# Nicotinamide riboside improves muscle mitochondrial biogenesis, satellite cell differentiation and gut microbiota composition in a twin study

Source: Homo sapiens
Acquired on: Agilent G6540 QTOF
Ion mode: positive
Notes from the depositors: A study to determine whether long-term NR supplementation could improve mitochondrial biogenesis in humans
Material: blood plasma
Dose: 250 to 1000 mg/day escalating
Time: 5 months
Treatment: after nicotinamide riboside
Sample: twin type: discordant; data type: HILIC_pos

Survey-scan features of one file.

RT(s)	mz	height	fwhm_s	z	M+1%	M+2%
663	672.525	6.3e2	8	-	-	-
663	618.361	4.9e2	17	-	-	-
663	241.176	4.7e2	3	-	-	-
664	243.207	8.5e2	37	-	-	-
664	195.185	7.0e2	13	-	-	-
664	319.284	6.5e2	10	-	-	-
664	284.328	6.1e2	6	-	-	-
664	442.265	6.1e2	14	-	-	-
664	352.231	4.8e2	15	-	-	-
664	224.127	4.5e2	9	-	-	-
664	429.339	4.1e2	14	-	-	-
664	454.373	4.1e2	8	-	-	-
664	502.286	4.0e2	10	-	-	-
664	326.342	1.1e3	16	1	36	-
664	309.298	8.2e2	12	-	-	-
664	123.092	6.7e2	12	-	-	-
664	165.111	6.3e2	7	-	-	-
664	412.256	5.4e2	12	-	-	-
664	484.402	5.1e2	6	-	-	-
664	237.170	4.5e2	9	-	-	-
664	359.097	4.2e2	12	-	-	-
664	149.023	4.0e2	31	-	-	-
665	300.202	8.5e2	45	-	-	-
665	298.312	5.0e2	12	-	-	-
665	349.296	4.9e2	4	-	-	-
665	498.405	4.5e2	6	-	-	-
665	283.177	4.1e2	6	-	-	-
665	714.588	3.7e2	7	-	-	-
665	344.229	9.0e2	10	-	-	-
665	200.165	6.8e2	8	-	-	-
665	230.174	6.0e2	8	-	-	-
665	172.169	4.4e2	6	-	-	-
666	243.135	5.0e2	7	-	-	-
666	311.182	4.2e2	6	-	-	-
667	422.348	6.5e2	12	-	-	-
667	297.244	6.1e2	9	-	-	-
667	313.327	5.8e2	14	-	-	-
667	372.348	7.9e2	5	-	-	-
667	557.442	7.5e2	15	-	-	-
667	214.180	7.4e2	42	-	-	-
667	386.256	6.4e2	13	-	-	-
667	382.242	4.4e2	9	-	-	-
667	62.929	4.1e2	9	-	-	-
667	255.207	3.9e2	5	-	-	-
668	352.317	4.4e2	4	-	-	-
668	223.217	4.1e2	15	-	-	-
668	602.370	4.0e2	13	-	-	-
669	216.195	8.2e2	23	-	-	-
669	484.383	7.0e2	4	-	-	-
669	211.169	4.2e2	15	-	-	-
669	668.617	4.2e2	20	-	-	-
669	177.127	3.8e2	6	-	-	-
669	363.310	9.1e2	19	-	-	-
669	262.253	8.8e2	6	-	-	-
669	325.201	7.1e2	15	-	-	-
669	152.101	4.7e2	12	-	-	-
669	484.407	3.9e2	6	-	-	-
670	228.231	7.0e2	15	-	-	-
670	711.213	5.3e2	10	-	-	-
670	406.203	4.3e2	15	-	-	-
670	516.422	4.2e2	10	-	-	-
670	245.193	6.1e2	32	-	-	-
670	572.447	5.4e2	3	-	-	-
670	408.332	5.4e2	12	-	-	-
670	703.534	4.7e2	13	-	-	-
671	107.070	5.6e2	23	-	-	-
671	542.427	4.8e2	13	-	-	-
671	382.246	4.5e2	7	-	-	-
671	440.358	4.3e2	5	-	-	-
671	379.324	4.1e2	6	-	-	-
671	564.359	4.0e2	6	-	-	-
671	298.348	3.8e2	3	-	-	-
672	644.494	9.3e2	36	-	-	-
672	283.174	5.7e2	9	-	-	-
672	279.160	5.6e2	6	-	-	-
672	252.124	4.8e2	5	-	-	-
672	419.315	4.6e2	22	-	-	-
672	352.322	5.8e2	5	-	-	-
673	251.186	6.8e2	13	-	-	-
673	169.087	6.7e2	5	-	-	-
673	746.564	5.3e2	18	-	-	-
673	396.355	5.0e2	4	-	-	-
673	716.549	4.8e2	36	-	-	-
673	283.282	3.7e2	12	-	-	-
673	256.173	7.7e2	9	-	-	-
673	672.523	6.6e2	23	-	-	-
673	327.204	3.9e2	8	-	-	-
674	277.199	9.2e2	17	-	-	-
674	272.258	9.2e2	21	-	-	-
674	366.370	6.3e2	6	-	-	-
674	138.103	5.1e2	12	-	-	-
674	328.211	4.2e2	7	-	-	-
674	298.309	4.2e2	9	-	-	-
674	209.165	4.0e2	5	-	-	-
675	239.082	1.1e3	27	-	-	-
675	372.274	8.0e2	13	-	-	-
675	200.200	4.6e2	13	-	-	-
675	572.464	4.2e2	7	-	-	-
675	110.059	4.1e2	11	-	-	-
675	319.285	7.2e2	29	-	-	-
675	520.331	7.0e2	16	-	-	-
675	124.039	5.0e2	10	-	-	-
675	256.225	4.8e2	11	-	-	-
675	621.388	4.8e2	8	-	-	-
675	157.171	4.4e2	7	-	-	-
675	227.210	4.2e2	10	-	-	-
675	645.502	4.1e2	13	-	-	-
676	243.288	1.3e3	32	-	-	-
676	432.280	6.9e2	18	-	-	-
676	201.104	5.0e2	9	-	-	-
676	514.417	4.0e2	3	-	-	-
676	388.256	9.6e2	13	-	-	-
676	256.177	6.7e2	7	-	-	-
676	364.307	5.9e2	43	-	-	-
676	608.388	4.0e2	22	-	-	-
677	227.174	1.9e3	15	-	-	-
677	340.351	1.6e3	26	-	-	-
677	256.263	1.0e3	12	-	-	-
677	337.322	8.6e2	16	-	-	-
677	564.358	4.3e2	13	-	-	-
678	309.298	8.8e2	9	-	-	-
678	344.228	8.5e2	13	-	-	-
678	365.344	6.3e2	23	-	-	-
678	665.459	6.2e2	21	-	-	-
678	645.492	5.1e2	11	-	-	-
678	430.388	4.5e2	5	-	-	-
678	372.348	7.5e2	12	-	-	-
678	528.433	5.4e2	6	-	-	-
678	147.983	5.3e2	20	-	-	-
679	239.149	1.5e3	24	-	-	-
679	195.186	8.0e2	5	-	-	-
679	351.326	7.9e2	5	-	-	-
679	283.174	6.9e2	9	-	-	-
679	79.021	5.2e2	2	-	-	-
679	445.286	4.8e2	15	-	-	-
680	168.123	1.1e3	21	-	-	-
680	322.285	1.0e3	4	-	-	-
680	211.172	6.1e2	2	-	-	-
680	341.357	5.5e2	4	-	-	-
680	440.361	5.2e2	4	-	-	-
680	235.134	4.4e2	9	-	-	-
680	489.311	4.3e2	7	-	-	-
680	462.315	4.0e2	7	-	-	-
681	402.358	9.0e2	15	-	-	-
681	92.933	7.5e2	9	-	-	-
681	347.316	6.0e2	3	-	-	-
681	225.193	5.9e2	9	-	-	-
681	688.512	5.7e2	4	-	-	-
681	533.339	4.8e2	4	-	-	-
681	306.277	4.3e2	8	-	-	-
681	294.255	4.2e2	5	-	-	-
681	279.160	7.3e2	3	-	-	-
681	352.320	5.2e2	18	-	-	-
681	116.070	4.2e2	10	-	-	-
682	209.158	4.8e2	7	-	-	-
683	139.050	1.6e3	32	-	-	-
683	351.330	9.2e2	14	-	-	-
683	244.263	8.9e2	7	-	-	-
683	206.138	5.9e2	29	-	-	-
683	243.136	5.8e2	14	-	-	-
683	196.125	3.8e2	9	-	-	-
683	228.233	7.7e2	4	-	-	-
683	172.956	5.2e2	13	-	-	-
683	318.025	5.1e2	11	-	-	-
683	572.455	4.7e2	6	-	-	-
684	279.158	5.1e2	10	-	-	-
684	209.163	6.6e2	28	-	-	-
684	133.077	6.5e2	21	-	-	-
684	369.346	5.7e2	15	-	-	-
684	267.173	5.5e2	8	-	-	-
685	229.198	1.3e3	59	-	-	-
685	563.467	4.7e2	6	-	-	-
685	171.103	3.7e2	10	-	-	-
686	112.039	6.6e2	13	-	-	-
686	256.175	6.5e2	11	-	-	-
686	542.433	6.0e2	10	-	-	-
686	392.290	5.5e2	13	-	-	-
686	311.185	5.3e2	13	-	-	-
686	359.097	4.9e2	9	-	-	-
686	193.157	3.8e2	4	-	-	-
686	199.128	1.2e3	23	-	-	-
686	208.134	5.3e2	6	-	-	-
686	341.132	4.4e2	15	-	-	-
686	293.175	4.0e2	4	-	-	-
686	169.130	3.8e2	7	-	-	-
686	645.497	3.7e2	17	-	-	-
687	371.325	7.0e2	11	-	-	-
687	181.169	5.0e2	6	-	-	-
687	90.935	1.1e3	6	-	-	-
687	199.182	6.4e2	5	-	-	-
687	243.135	6.3e2	16	-	-	-
687	484.400	5.6e2	9	-	-	-
687	133.080	5.0e2	8	-	-	-
687	172.133	4.9e2	5	-	-	-
687	295.223	4.0e2	11	-	-	-
688	227.176	1.6e3	4	-	-	-
688	234.223	8.9e2	7	-	-	-
688	193.142	8.0e2	26	-	-	-
688	347.315	7.2e2	27	-	-	-
688	454.376	6.0e2	6	-	-	-
